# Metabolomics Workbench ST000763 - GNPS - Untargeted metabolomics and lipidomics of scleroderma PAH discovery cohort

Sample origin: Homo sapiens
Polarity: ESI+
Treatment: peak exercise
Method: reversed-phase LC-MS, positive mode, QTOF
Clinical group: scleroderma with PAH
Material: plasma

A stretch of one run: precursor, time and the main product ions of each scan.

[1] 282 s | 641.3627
455.1288 30
456.1295 29
510.1859 28
511.1916 108
512.1953 154
567.2535 58
568.2576 155
623.3167 39
624.3188 999

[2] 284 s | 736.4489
115.0883 15
116.1080 13
116.1443 340
184.0737 32
454.2985 9
465.3448 8
466.3534 10
565.2502 8
621.3079 41
622.3114 10
623.3188 32
676.4014 13
676.4255 33
736.4424 999

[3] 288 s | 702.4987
184.0728 113
312.3263 999
643.2954 21
644.2932 50
702.5049 508

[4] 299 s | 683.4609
59.0636 85
293.1362 41
413.2647 89
498.4799 41
499.4895 41
500.4888 131
510.2043 37
511.1830 75
545.2819 37
566.2607 39
567.2528 92
622.3180 62
623.3134 650
623.4681 55
623.4835 76
624.4874 412
642.2721 45
683.4664 999

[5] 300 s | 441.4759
59.0646 50
88.1131 999
89.1177 31
383.3167 303
423.3646 134
441.4747 474

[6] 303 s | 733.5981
184.0731 273
675.5412 999
733.5944 180

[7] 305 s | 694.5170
184.0715 12
236.2325 7
252.2363 6
280.2619 10
448.7867 16
474.4688 48
492.4787 55
579.5345 311
624.4169 7
654.4103 7
664.9833 43
665.4938 8
694.5170 999

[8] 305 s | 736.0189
184.0741 268
185.0779 72
444.2340 66
514.4562 224
515.4639 97
618.1681 151
638.4506 184
639.4605 148
676.4726 164
677.4709 136
678.5042 971
678.5471 133
697.5296 455
698.5376 303
705.5054 227
706.0065 341
706.5190 139
736.0272 999

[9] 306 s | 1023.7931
184.0728 47
262.2569 22
518.4983 113
519.4949 191
536.4992 21
537.5109 68
638.4532 138
675.5389 424
676.5535 54
681.5670 25
697.5236 999
698.5273 95
843.5894 63
843.6199 43
861.6177 78
961.5371 21
1005.6545 437
1023.7976 353

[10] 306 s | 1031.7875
474.4550 11
622.3101 20
639.3537 25
639.4600 16
641.3431 12
675.5260 13
680.3815 17
694.5007 14
694.5242 21
694.5390 16
694.5733 17
697.5244 140
697.5635 21
698.5320 122
699.5368 55
837.4781 38
1001.0698 10
1031.7803 999

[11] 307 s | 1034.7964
413.2670 179
414.2742 146
514.4549 47
638.4299 42
638.4521 135
643.2946 306
644.2982 384
697.5266 908
698.5286 104
699.4939 26
723.5161 27
766.5573 18
895.2549 156
972.5309 47
973.9587 21
1003.5051 21
1014.2688 21
1034.7887 999

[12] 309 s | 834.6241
236.2376 141
264.2688 74
462.4667 23
474.4655 130
492.4781 854
510.4881 172
654.5287 48
672.5383 20
816.5840 999

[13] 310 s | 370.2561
55.0566 10
86.0987 22
118.9251 14
136.9286 38
149.1348 16
162.9463 245
165.0952 10
184.0767 18
222.0248 47
252.1428 13
262.2528 137
263.2452 17
264.2686 13
353.3420 35
361.2477 196
361.2765 20
361.7468 27
370.2565 999

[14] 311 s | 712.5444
184.0728 351
540.4753 182
541.4802 28
664.4678 344
665.4759 47
701.5598 999
702.5638 131
712.5410 252

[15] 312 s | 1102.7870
540.4729 216
664.4594 180
721.0384 25
723.5462 999
724.5264 50
724.5524 225
779.5337 104
1071.2820 76
1071.3160 182
1102.7755 608

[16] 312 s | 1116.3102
540.4713 29
664.4510 150
664.4747 83
703.5773 22
723.5353 998
724.5468 434
725.5384 203
1085.2849 101
1085.3217 95
1116.3032 999

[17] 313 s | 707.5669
184.0701 9
185.0715 7
186.0753 7
494.4898 22
500.4890 9
518.4919 10
524.4982 108
648.4924 207
707.5649 999

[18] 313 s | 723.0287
540.4741 632
664.4655 999

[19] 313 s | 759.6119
184.0729 244
701.5570 999
759.6087 175

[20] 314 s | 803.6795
184.0723 225
413.2650 999
701.5596 68
702.5620 417
703.5568 24
704.5139 22
723.5356 55
741.5043 22
772.5214 20
785.5832 23

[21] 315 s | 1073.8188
540.4741 43
664.4652 141
723.5399 999
724.5432 134
1073.8136 579

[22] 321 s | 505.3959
59.0635 330
84.0862 8
115.0840 13
115.0969 10
149.0219 19
150.0169 15
198.1272 8
391.2841 36
427.3517 31
432.3394 12
445.3664 44
445.3917 19
447.3971 25
459.4546 13
463.3701 19
488.3420 27
503.7763 27
505.3972 999

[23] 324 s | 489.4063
59.0621 152
99.0865 18
251.2549 20
273.1172 15
364.3586 12
431.3359 26
472.3357 74
489.3999 999

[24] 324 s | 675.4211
125.0004 17
184.0733 819
657.5302 58
675.4262 999

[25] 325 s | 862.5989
184.0727 108
602.5253 27
774.5587 40
775.5701 240
804.5500 999
862.6104 338

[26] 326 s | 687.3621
184.0728 999
369.2230 155
392.2758 80

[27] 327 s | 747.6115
184.0728 320
689.5579 999
747.6026 463

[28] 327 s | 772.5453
184.0729 100
529.4788 15
631.5178 9
652.4585 7
653.4628 29
711.5280 6
711.5473 17
712.5477 155
714.5551 8
737.5264 6
741.0168 9
741.5209 6
742.5301 12
749.5540 12
752.5085 7
754.5413 6
769.5845 7
772.5445 999

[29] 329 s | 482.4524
100.1149 21
177.1111 32
239.1499 20
252.2633 57
264.2676 707
282.2766 76
283.1770 178
297.1464 25
414.2806 20
434.4367 37
446.4157 67
446.4406 94
447.4114 49
464.4477 999
465.3730 62
465.4274 30
482.4518 272

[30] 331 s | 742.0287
125.0011 27
184.0726 915
352.3589 29
558.4858 476
559.4894 415
682.4750 695
682.6040 21
683.3970 21
683.4788 999
693.4462 92
730.5279 261
731.5333 241
740.1689 38
742.0207 89

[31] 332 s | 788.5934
184.0728 138
730.5361 999
788.5870 390

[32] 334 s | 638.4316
88.1135 270
223.0494 11
271.2050 10
279.1157 13
335.1758 15
453.1216 21
509.1839 95
565.2460 71
621.3112 454
638.4318 999

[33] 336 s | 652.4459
101.1037 12
101.1131 6
102.1286 269
439.1995 17
439.2211 8
551.3177 9
551.3352 19
617.5130 55
635.3375 15
635.3648 70
635.5375 20
652.4447 999

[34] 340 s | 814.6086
184.0739 117
631.4675 41
755.4604 49
756.5529 999

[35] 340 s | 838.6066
184.0736 105
780.5534 999
838.6039 247

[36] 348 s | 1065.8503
184.0728 140
542.4908 39
666.4890 97
703.5729 999
704.5735 85
725.5521 646
726.5605 66
1065.8452 343

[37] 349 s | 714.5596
184.0728 463
542.4904 148
573.4854 381
666.4780 245
667.4730 21
703.5710 999
704.5734 141
706.5306 53

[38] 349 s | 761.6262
184.0725 275
703.5734 999
744.5486 49
756.5521 27

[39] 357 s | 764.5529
184.0740 170
337.2732 31
623.5035 323
764.5518 999

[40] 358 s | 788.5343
184.0734 543
185.0797 35
476.3176 36
478.3304 81
549.4866 31
550.3184 23
550.3359 31
599.5056 40
603.5359 98
605.4982 72
647.5031 140
660.4203 27
728.5768 22
729.4901 142
729.5840 32
729.6163 51
730.5947 999
771.5692 24

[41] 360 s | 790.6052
184.0736 161
369.3522 266
404.3867 120
732.5533 999

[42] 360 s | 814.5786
184.0738 154
756.5713 32
806.5671 999
814.5719 807

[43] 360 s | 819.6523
184.0738 199
732.5505 999
806.5592 57
807.5694 80
808.5782 102
809.5643 26
809.5977 40
819.6464 52

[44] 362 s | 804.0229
184.0733 580
185.0771 65
413.2642 26
599.5024 26
621.4843 151
745.4780 143
780.5425 38
782.5684 867
783.5710 999
784.5771 528

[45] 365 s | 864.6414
184.0740 97
522.5244 232
540.5354 520
806.5686 999
864.6340 747

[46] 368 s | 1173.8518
184.0736 72
758.5643 117
759.5774 45
781.5466 49
782.5639 999
783.5724 550
784.5831 46
804.5557 41
805.5457 60
806.5681 27
808.5806 23
1173.8462 89

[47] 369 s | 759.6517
86.0974 50
124.9994 118
166.0625 21
184.0719 999
184.8559 51
184.9606 60
185.0741 417
496.3400 28
497.3427 49
503.3318 20
576.5066 26
757.1490 196

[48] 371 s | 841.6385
184.0729 130
758.5695 999
783.5743 115
841.6376 109

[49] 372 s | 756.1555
184.0732 999
185.0771 132
186.0772 34
575.5035 56

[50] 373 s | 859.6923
184.0737 797
185.0766 91
758.5673 999
759.5699 81

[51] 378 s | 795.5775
184.0733 173
623.5015 101
747.4920 128
784.5848 999
785.5879 145
786.5861 50
787.5992 38
788.6068 25
790.5718 39
795.5820 400

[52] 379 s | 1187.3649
184.0734 88
746.5792 43
747.4980 58
747.5654 46
758.5576 40
772.5935 29
781.5510 49
782.5660 85
784.5833 814
785.5884 153
806.5656 999
807.5693 152
808.5857 165
809.5665 32
809.5974 31
810.5857 29
830.5711 27
1187.3546 410

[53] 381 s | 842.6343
184.0738 123
784.5847 999
842.6339 298

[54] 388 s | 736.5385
124.9996 36
184.0728 999
185.0761 477
186.0775 221
734.2246 44

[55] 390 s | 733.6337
184.0733 999
185.0763 344
186.0778 148
715.6002 52
731.2698 23

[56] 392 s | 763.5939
125.0005 7
184.0736 215
185.0768 102
186.0783 80
187.0811 11
744.5852 7
760.5833 9
761.1448 6
763.5909 999

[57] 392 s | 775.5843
184.0733 697
185.0769 160
385.2741 850
386.2780 999
388.2945 78
390.2781 402
391.2786 319
509.2860 83
599.5015 81
634.5295 499
723.4987 133
724.5007 72
731.4986 206
760.5845 682
761.5874 189
768.5852 855
772.5735 77
773.5813 95

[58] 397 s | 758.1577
125.0001 22
184.0733 999
185.0765 109
740.6129 33

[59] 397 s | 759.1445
125.0002 24
184.0736 999
185.0762 213
186.0783 48
741.6151 25

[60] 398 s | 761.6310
86.0981 44
125.0002 96
184.0726 999
184.8562 23
184.9611 53
185.0751 414
496.3401 32
497.3439 43
578.5222 25
759.1591 181
